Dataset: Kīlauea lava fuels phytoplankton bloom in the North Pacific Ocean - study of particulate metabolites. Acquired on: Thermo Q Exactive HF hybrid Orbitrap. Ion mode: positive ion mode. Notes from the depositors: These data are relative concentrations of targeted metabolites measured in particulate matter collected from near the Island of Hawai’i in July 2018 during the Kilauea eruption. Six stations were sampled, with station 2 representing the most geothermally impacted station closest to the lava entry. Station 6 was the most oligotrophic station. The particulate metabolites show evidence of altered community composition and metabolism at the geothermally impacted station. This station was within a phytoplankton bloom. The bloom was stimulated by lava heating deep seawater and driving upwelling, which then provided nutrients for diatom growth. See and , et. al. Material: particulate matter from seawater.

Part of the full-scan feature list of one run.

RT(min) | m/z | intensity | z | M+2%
1.52 | 185.1172 | 4.8e4 | - | -
1.52 | 181.1273 | 4.5e4 | - | -
1.53 | 253.1183 | 2.5e5 | 1 | -
1.53 | 141.9835 | 9.0e4 | - | -
1.53 | 131.5336 | 4.6e4 | - | -
1.53 | 223.0966 | 1.2e5 | - | -
1.53 | 137.0597 | 7.5e4 | - | -
1.53 | 389.2395 | 5.2e4 | - | -
1.53 | 111.5221 | 4.4e4 | - | -
1.54 | 313.1758 | 3.6e5 | 1 | -
1.54 | 343.7134 | 5.9e4 | - | -
1.54 | 273.1268 | 5.7e4 | - | -
1.54 | 180.1362 | 5.7e4 | - | -
1.54 | 124.0413 | 2.8e5 | - | -
1.54 | 279.1340 | 8.4e4 | - | -
1.55 | 203.0915 | 9.2e4 | - | -
1.55 | 128.9509 | 5.8e5 | - | -
1.55 | 167.1067 | 9.9e4 | - | -
1.56 | 223.1077 | 4.2e5 | 1 | -
1.56 | 151.0614 | 1.6e5 | - | -
1.56 | 120.0810 | 1.2e5 | - | -
1.56 | 141.9835 | 8.5e4 | - | -
1.56 | 283.0870 | 8.1e4 | - | -
1.56 | 196.0830 | 3.7e5 | 1 | -
1.56 | 172.9961 | 5.0e4 | - | -
1.56 | 360.2129 | 5.0e4 | - | -
1.56 | 180.5745 | 4.4e4 | - | -
1.58 | 171.0992 | 1.2e5 | - | -
1.58 | 294.1792 | 7.9e4 | - | -
1.58 | 348.2017 | 4.8e4 | - | -
1.58 | 102.5359 | 3.8e5 | - | -
1.58 | 280.1292 | 1.3e5 | - | -
1.59 | 271.1765 | 1.1e5 | - | -
1.59 | 266.1247 | 9.7e4 | - | -
1.59 | 346.1860 | 4.8e4 | - | -
1.60 | 207.1128 | 1.4e5 | - | -
1.60 | 238.1074 | 9.8e4 | - | -
1.60 | 141.9835 | 8.9e4 | - | -
1.61 | 108.5179 | 4.6e4 | - | -
1.61 | 216.0956 | 1.3e5 | - | -
1.61 | 200.9912 | 7.2e4 | - | -
1.61 | 163.0423 | 5.7e4 | - | -
1.62 | 96.0812 | 1.7e5 | - | -
1.62 | 227.1753 | 1.6e5 | - | -
1.62 | 159.1492 | 1.0e5 | - | -
1.62 | 248.0506 | 7.6e4 | - | -
1.62 | 138.0626 | 6.8e4 | - | -
1.62 | 231.1703 | 7.7e5 | 1 | -
1.62 | 136.0733 | 5.9e5 | 1 | -
1.62 | 111.5221 | 6.5e4 | - | -
1.62 | 113.7776 | 6.2e4 | - | -
1.62 | 114.4069 | 5.7e4 | - | -
1.62 | 148.1120 | 5.0e4 | - | -
1.63 | 328.2330 | 6.3e5 | 1 | -
1.63 | 298.1107 | 4.9e4 | - | -
1.63 | 239.0704 | 4.6e4 | - | -
1.63 | 321.1311 | 4.4e4 | - | -
1.64 | 305.1570 | 7.6e5 | 1 | -
1.64 | 194.0673 | 2.1e5 | - | -
1.65 | 323.1701 | 7.2e4 | - | -
1.65 | 167.0701 | 5.5e4 | - | -
1.66 | 223.0965 | 1.2e5 | - | -
1.66 | 253.1646 | 9.3e4 | - | -
1.66 | 121.0650 | 9.1e4 | - | -
1.66 | 281.1132 | 8.1e4 | - | -
1.66 | 346.1860 | 5.1e4 | - | -
1.66 | 237.1234 | 4.3e5 | - | -
1.66 | 188.1281 | 2.2e5 | - | -
1.66 | 294.1448 | 9.8e4 | - | -
1.66 | 270.1911 | 4.8e4 | - | -
1.67 | 314.1808 | 1.3e5 | - | -
1.67 | 245.1860 | 9.8e4 | - | -
1.68 | 99.0141 | 1.0e5 | - | -
1.68 | 238.1267 | 6.4e4 | - | -
1.68 | 171.1015 | 6.3e4 | - | -
1.68 | 275.1465 | 4.8e4 | - | -
1.68 | 297.1545 | 4.7e4 | - | -
1.68 | 220.1463 | 4.6e4 | - | -
1.68 | 214.9005 | 4.6e4 | - | -
1.68 | 192.1383 | 5.3e4 | - | -
1.69 | 216.0951 | 1.4e5 | - | -
1.69 | 328.1926 | 6.2e4 | - | -
1.70 | 267.1338 | 1.1e5 | - | -
1.70 | 141.9835 | 8.4e4 | - | -
1.70 | 133.9747 | 7.7e4 | - | -
1.70 | 213.1096 | 5.4e4 | - | -
1.71 | 324.1781 | 5.4e4 | - | -
1.71 | 191.9561 | 5.5e4 | - | -
1.72 | 141.9835 | 8.5e4 | - | -
1.72 | 157.0859 | 7.4e4 | - | -
1.72 | 200.9910 | 5.9e4 | - | -
1.73 | 258.1701 | 8.7e5 | 1 | -
1.73 | 136.0757 | 5.0e4 | - | -
1.73 | 279.1374 | 7.4e4 | - | -
1.73 | 245.1359 | 6.1e4 | - | -
1.74 | 223.1541 | 4.7e4 | - | -
1.74 | 149.0710 | 1.3e5 | - | -
1.75 | 281.1495 | 2.0e5 | 1 | -
1.75 | 204.1132 | 4.8e4 | - | -
1.76 | 141.9834 | 8.0e4 | - | -
1.77 | 114.0736 | 9.0e5 | 1 | -
1.77 | 215.1253 | 2.9e5 | 1 | -
1.77 | 177.1022 | 1.3e5 | - | -
1.77 | 193.1435 | 7.3e4 | - | -
1.77 | 134.0635 | 7.2e4 | - | -
1.77 | 128.1071 | 5.8e4 | - | -
1.77 | 213.2833 | 5.0e4 | - | -
1.77 | 238.2012 | 4.8e4 | - | -
1.77 | 181.0859 | 4.6e4 | - | -
1.77 | 214.9002 | 4.6e4 | - | -
1.79 | 270.1335 | 1.3e5 | - | -
1.79 | 184.1696 | 6.6e4 | - | -
1.79 | 189.1022 | 4.6e4 | - | -
1.79 | 295.1288 | 2.3e5 | 1 | -
1.81 | 99.0140 | 8.3e4 | - | -
1.81 | 130.1591 | 8.1e5 | 1 | -
1.82 | 111.0205 | 5.9e5 | - | -
1.82 | 186.9563 | 4.9e5 | - | -
1.82 | 172.9960 | 4.8e4 | - | -
1.83 | 99.0140 | 8.4e4 | - | -
1.83 | 228.1230 | 7.9e4 | - | -
1.83 | 130.0081 | 5.1e5 | - | -
1.83 | 133.4725 | 1.5e5 | - | -
1.83 | 157.0858 | 7.5e4 | - | -
1.83 | 155.9746 | 4.8e4 | - | -
1.84 | 139.9822 | 7.9e4 | - | -
1.84 | 114.9673 | 7.3e4 | - | -
1.84 | 125.9643 | 7.6e4 | - | -
1.84 | 97.9692 | 4.7e4 | - | -
1.85 | 132.6805 | 3.4e5 | - | -
1.85 | 114.9718 | 2.5e5 | - | -
1.85 | 132.0682 | 2.4e5 | - | -
1.85 | 106.0655 | 2.2e5 | - | -
1.85 | 157.0858 | 9.4e4 | - | -
1.85 | 231.0903 | 5.5e4 | - | -
1.85 | 435.2401 | 5.1e4 | - | -
1.85 | 118.0527 | 6.6e5 | 1 | -
1.85 | 112.0182 | 2.8e5 | - | -
1.85 | 222.6028 | 1.6e5 | - | -
1.85 | 132.6818 | 1.1e5 | - | -
1.85 | 160.0228 | 7.3e4 | - | -
1.85 | 114.9644 | 7.3e4 | - | -
1.85 | 112.5198 | 6.7e4 | - | -
1.85 | 229.0723 | 6.0e4 | - | -
1.85 | 181.9882 | 5.3e4 | - | -
1.85 | 191.9780 | 4.5e4 | - | -
1.86 | 122.0194 | 3.8e5 | - | -
1.86 | 156.9906 | 2.6e5 | - | -
1.86 | 131.0603 | 2.6e5 | - | -
1.86 | 184.9856 | 2.3e5 | - | -
1.86 | 99.0141 | 1.1e5 | - | -
1.86 | 186.9809 | 9.6e4 | - | -
1.86 | 96.9613 | 8.7e4 | - | -
1.86 | 172.9774 | 8.1e4 | - | -
1.86 | 115.0756 | 7.9e4 | - | -
1.86 | 579.4150 | 7.1e4 | - | -
1.86 | 279.1372 | 4.8e4 | - | -
1.86 | 126.0055 | 4.4e4 | - | -
1.86 | 139.9879 | 3.6e5 | - | -
1.86 | 99.5127 | 3.0e5 | - | -
1.86 | 132.0682 | 2.4e5 | - | -
1.86 | 100.5104 | 1.6e5 | - | -
1.86 | 216.0959 | 1.5e5 | - | -
1.86 | 141.9834 | 1.1e5 | - | -
1.86 | 222.6014 | 1.1e5 | - | -
1.86 | 174.9566 | 9.9e4 | - | -
1.86 | 167.5484 | 8.5e4 | - | -
1.86 | 183.9885 | 8.3e4 | - | -
1.86 | 170.4693 | 6.6e4 | - | -
1.86 | 184.5399 | 5.8e4 | - | -
1.86 | 126.9555 | 5.7e4 | - | -
1.86 | 140.9957 | 5.1e4 | - | -
1.87 | 158.0029 | 8.0e5 | - | -
1.87 | 102.0134 | 2.3e5 | - | -
1.87 | 303.8837 | 1.8e5 | - | -
1.87 | 189.9590 | 1.6e5 | - | -
1.87 | 111.5222 | 8.3e4 | - | -
1.87 | 112.9671 | 8.1e4 | - | -
1.87 | 169.9976 | 7.2e4 | - | -
1.87 | 166.9907 | 5.2e4 | - | -
1.87 | 263.9259 | 4.6e4 | - | -
1.87 | 118.9676 | 4.4e4 | - | -
1.87 | 137.9875 | 3.9e5 | - | -
1.87 | 204.9668 | 8.4e4 | - | -
1.87 | 200.9910 | 6.7e4 | - | -
1.87 | 407.0920 | 6.7e4 | - | -
1.87 | 237.0749 | 5.1e4 | - | -
1.87 | 154.9669 | 4.4e4 | - | -
1.88 | 171.9929 | 9.8e5 | - | -
1.88 | 385.1103 | 2.7e5 | - | -
1.88 | 195.9935 | 1.6e5 | - | -
1.88 | 94.5472 | 7.4e4 | - | -
1.89 | 135.0827 | 5.2e5 | - | -
1.89 | 111.9687 | 1.9e5 | - | -
1.89 | 119.0857 | 5.4e4 | - | -
1.89 | 111.0205 | 6.1e5 | - | -
1.89 | 259.0998 | 3.9e5 | 1 | -
1.89 | 132.0037 | 1.1e5 | - | -
1.89 | 197.0808 | 1.0e5 | - | -
1.89 | 98.0140 | 4.5e4 | - | -
1.90 | 163.0865 | 7.1e4 | - | -
1.90 | 159.9648 | 6.7e4 | - | -
1.90 | 183.1016 | 1.2e5 | - | -
1.90 | 107.9508 | 4.8e4 | - | -
1.91 | 200.9723 | 2.1e5 | - | -
1.91 | 275.8889 | 1.1e5 | - | -
1.91 | 125.9643 | 6.3e4 | - | -
1.91 | 220.0507 | 5.8e4 | - | -
1.91 | 159.0062 | 5.6e4 | - | -
1.92 | 115.9643 | 2.6e5 | - | -
1.92 | 214.9002 | 4.6e4 | - | -
1.93 | 157.0858 | 7.8e4 | - | -
1.93 | 111.5220 | 4.5e4 | - | -
1.93 | 214.0638 | 4.4e4 | - | -
1.94 | 209.1193 | 1.5e5 | - | -
1.94 | 192.0927 | 1.4e5 | - | -
1.94 | 147.0663 | 6.6e4 | - | -
1.94 | 230.0980 | 4.7e4 | - | -
1.94 | 207.1097 | 4.6e4 | - | -
1.94 | 204.1230 | 9.1e4 | - | -
1.94 | 144.0807 | 7.4e4 | - | -
1.95 | 144.1019 | 2.1e5 | - | -
1.95 | 146.0600 | 9.2e4 | - | -
1.95 | 159.0917 | 5.7e4 | - | -
1.95 | 227.0790 | 5.6e4 | - | -
1.95 | 130.0653 | 5.1e4 | - | -
1.95 | 162.1109 | 4.4e4 | - | -
1.97 | 227.1753 | 2.1e5 | 1 | -
1.97 | 111.5221 | 5.6e4 | - | -
1.98 | 157.0859 | 7.7e4 | - | -
1.98 | 200.9910 | 6.1e4 | - | -
1.98 | 113.0170 | 4.7e4 | - | -
1.99 | 99.0141 | 9.7e4 | - | -
2.00 | 140.0682 | 4.4e4 | - | -
2.00 | 246.1700 | 4.6e4 | - | -
2.00 | 181.0718 | 4.5e4 | - | -
2.01 | 318.2023 | 6.3e4 | - | -
2.01 | 345.2132 | 5.6e4 | - | -
2.01 | 190.1073 | 4.7e4 | - | -
2.02 | 157.0859 | 6.8e4 | - | -
2.02 | 263.1389 | 5.1e4 | - | -
2.02 | 193.0132 | 5.0e4 | - | -
2.02 | 246.2063 | 5.0e4 | - | -
2.03 | 343.7133 | 5.8e4 | - | -
2.03 | 167.0702 | 4.5e4 | - | -
2.04 | 241.1182 | 5.1e4 | - | -
2.04 | 438.1889 | 4.5e4 | - | -
2.05 | 120.0238 | 1.0e6 | 1 | -
2.05 | 141.9834 | 8.1e4 | - | -
2.06 | 246.0074 | 6.2e4 | - | -
2.07 | 167.0338 | 1.0e5 | - | -
2.07 | 155.5285 | 4.8e4 | - | -
2.08 | 288.1918 | 6.9e4 | - | -
2.08 | 120.0238 | 1.1e6 | - | -
2.08 | 171.1015 | 7.4e4 | - | -
2.08 | 157.0859 | 7.2e4 | - | -
2.09 | 302.2074 | 9.5e4 | - | -
2.09 | 141.9834 | 6.8e4 | - | -
2.10 | 349.1833 | 2.6e5 | 1 | -
2.10 | 266.1248 | 7.3e4 | - | -
2.10 | 214.1152 | 6.1e4 | - | -
2.10 | 214.0638 | 5.3e4 | - | -
2.10 | 327.2014 | 6.2e5 | 1 | -
2.10 | 372.2593 | 2.9e5 | 1 | -
2.10 | 111.5220 | 4.5e4 | - | -
2.11 | 99.0141 | 8.6e4 | - | -
2.11 | 200.9912 | 6.0e4 | - | -
2.12 | 216.0960 | 1.4e5 | - | -
2.13 | 314.0917 | 2.7e5 | 1 | -
2.13 | 298.0968 | 5.6e5 | 1 | 6
2.14 | 346.2225 | 7.8e5 | 1 | -
2.14 | 136.0757 | 6.8e4 | - | -
2.14 | 332.2180 | 5.5e4 | - | -
2.15 | 148.0185 | 4.2e5 | - | -
2.15 | 111.5219 | 4.5e4 | - | -
2.15 | 261.1267 | 4.4e4 | - | -
2.16 | 245.1860 | 1.3e5 | - | -
2.16 | 141.9834 | 9.4e4 | - | -
2.16 | 189.9798 | 8.1e4 | - | -
2.16 | 384.2229 | 5.2e4 | - | -
2.17 | 367.1962 | 5.0e4 | - | -
2.17 | 178.9907 | 1.2e5 | - | -
2.17 | 389.1781 | 5.0e4 | - | -
2.18 | 126.9721 | 1.5e5 | - | -
2.18 | 302.1961 | 1.6e5 | 1 | -
2.18 | 358.2072 | 9.7e4 | - | -
2.19 | 120.0238 | 1.0e6 | 1 | -
2.19 | 157.0859 | 6.9e4 | - | -
2.19 | 111.5221 | 5.4e4 | - | -
2.21 | 249.1573 | 1.6e5 | - | -
2.21 | 272.2332 | 1.0e5 | - | -
2.21 | 209.1648 | 4.8e4 | - | -
2.22 | 284.1492 | 1.0e5 | - | -
2.22 | 99.0141 | 9.0e4 | - | -
2.22 | 141.9834 | 7.6e4 | - | -
2.23 | 158.1176 | 6.3e4 | - | -
2.24 | 265.1547 | 1.1e5 | - | -
2.25 | 302.2074 | 7.1e4 | - | -
2.27 | 120.0238 | 1.0e6 | - | -
2.29 | 157.0859 | 6.1e4 | - | -
2.31 | 223.0825 | 9.6e4 | - | -
2.32 | 174.1124 | 5.7e4 | - | -
2.34 | 147.0993 | 1.4e5 | - | -
2.34 | 245.1860 | 6.7e5 | 1 | -
2.34 | 299.0808 | 7.8e4 | - | -
2.34 | 99.0140 | 7.5e4 | - | -
2.34 | 157.0859 | 6.3e4 | - | -
2.34 | 163.0423 | 4.9e4 | - | -
2.35 | 213.2833 | 4.7e4 | - | -
2.35 | 214.9002 | 4.5e4 | - | -
2.36 | 300.1554 | 1.2e5 | - | -
2.36 | 255.0974 | 1.3e5 | - | -
2.36 | 141.9834 | 8.1e4 | - | -
2.36 | 237.0869 | 4.7e4 | - | -
2.37 | 166.1358 | 2.9e5 | - | -
2.37 | 222.6030 | 5.0e4 | - | -
2.37 | 149.0234 | 4.5e5 | - | -
2.37 | 134.0934 | 7.1e4 | - | -
2.38 | 164.1262 | 2.0e5 | - | -
2.38 | 141.9834 | 8.0e4 | - | -
2.38 | 146.0933 | 5.6e4 | - | -
2.39 | 149.0710 | 1.7e5 | - | -
2.39 | 160.1332 | 5.8e4 | - | -
2.40 | 142.1227 | 4.6e4 | - | -
2.41 | 99.0141 | 7.6e4 | - | -
2.41 | 147.0917 | 9.6e4 | - | -
2.42 | 216.1593 | 4.8e4 | - | -
2.42 | 221.0668 | 1.1e5 | - | -
2.43 | 295.1653 | 1.9e5 | 1 | -
2.43 | 346.2224 | 1.4e5 | 1 | -
2.43 | 141.9834 | 7.8e4 | - | -
2.43 | 111.5218 | 4.8e4 | - | -
2.43 | 99.0141 | 7.3e4 | - | -
2.44 | 316.2119 | 9.8e5 | 1 | -
2.46 | 111.5220 | 4.9e4 | - | -
2.47 | 265.1546 | 2.8e5 | 1 | -
2.47 | 190.0723 | 1.1e5 | - | -
2.47 | 222.6027 | 4.5e4 | - | -
2.49 | 200.9912 | 5.8e4 | - | -
2.49 | 214.1153 | 4.8e4 | - | -
2.50 | 216.0960 | 1.4e5 | - | -
2.50 | 221.0742 | 1.8e5 | 1 | -
2.50 | 217.1070 | 7.0e4 | - | -
2.50 | 257.0994 | 5.6e4 | - | -
2.51 | 157.0858 | 6.0e4 | - | -
2.51 | 243.6846 | 4.9e4 | - | -
2.52 | 99.0141 | 8.1e4 | - | -
2.52 | 255.9442 | 7.3e4 | - | -
2.53 | 152.0567 | 1.7e5 | - | -
2.53 | 100.0332 | 4.7e4 | - | -
2.54 | 149.0710 | 3.4e5 | 1 | -
2.54 | 243.1829 | 1.2e5 | - | -
2.55 | 157.0859 | 5.7e4 | - | -
2.55 | 119.0857 | 4.8e4 | - | -
2.57 | 111.5221 | 4.4e4 | - | -
2.58 | 99.0141 | 7.9e4 | - | -
2.59 | 245.1860 | 3.3e5 | 1 | -
2.59 | 216.0958 | 1.4e5 | - | -
2.60 | 111.5220 | 5.3e4 | - | -
2.61 | 295.1653 | 1.1e5 | - | -
2.61 | 200.9909 | 4.8e4 | - | -
2.62 | 141.9835 | 8.2e4 | - | -
2.62 | 260.1508 | 5.4e4 | - | -
2.62 | 197.0785 | 4.7e4 | - | -
2.63 | 157.0859 | 6.0e4 | - | -
2.63 | 222.6025 | 4.5e4 | - | -
2.64 | 99.0141 | 7.4e4 | - | -
2.65 | 149.0710 | 2.6e5 | 1 | -
2.65 | 206.0672 | 9.8e4 | - | -
2.65 | 353.2183 | 7.1e4 | - | -
2.66 | 291.1056 | 4.8e4 | - | -
2.67 | 248.2220 | 7.7e5 | 1 | -
2.67 | 214.0639 | 4.9e4 | - | -
2.68 | 263.1390 | 6.0e4 | - | -
2.71 | 200.9912 | 5.2e4 | - | -
2.72 | 230.0594 | 1.4e5 | - | -
2.72 | 235.0148 | 1.1e5 | - | -
2.72 | 187.5334 | 6.6e4 | - | -
2.75 | 316.2120 | 9.7e5 | 1 | -
2.75 | 157.0859 | 6.6e4 | - | -
2.75 | 216.0949 | 1.2e5 | - | -
2.76 | 99.0141 | 7.2e4 | - | -
2.79 | 416.2855 | 1.2e5 | - | -
2.80 | 371.2277 | 2.1e5 | 1 | -
2.80 | 393.2095 | 9.4e4 | - | -
2.80 | 141.9835 | 8.3e4 | - | -
2.83 | 262.1187 | 4.7e4 | - | -
2.83 | 120.0238 | 1.0e6 | - | -
2.83 | 176.0134 | 2.6e5 | - | -
2.84 | 235.0148 | 1.5e5 | - | -
2.84 | 353.2184 | 7.1e4 | - | -
2.85 | 230.0594 | 1.8e5 | 1 | -
2.85 | 187.5334 | 1.1e5 | - | -
2.85 | 295.1653 | 8.4e4 | - | -
2.86 | 432.2230 | 7.7e4 | - | -
2.87 | 99.0141 | 7.6e4 | - | -
2.87 | 176.0254 | 5.8e4 | - | -
2.91 | 195.0877 | 6.7e4 | - | -
2.91 | 169.1223 | 9.8e4 | - | -
2.92 | 402.2336 | 6.7e4 | - | -
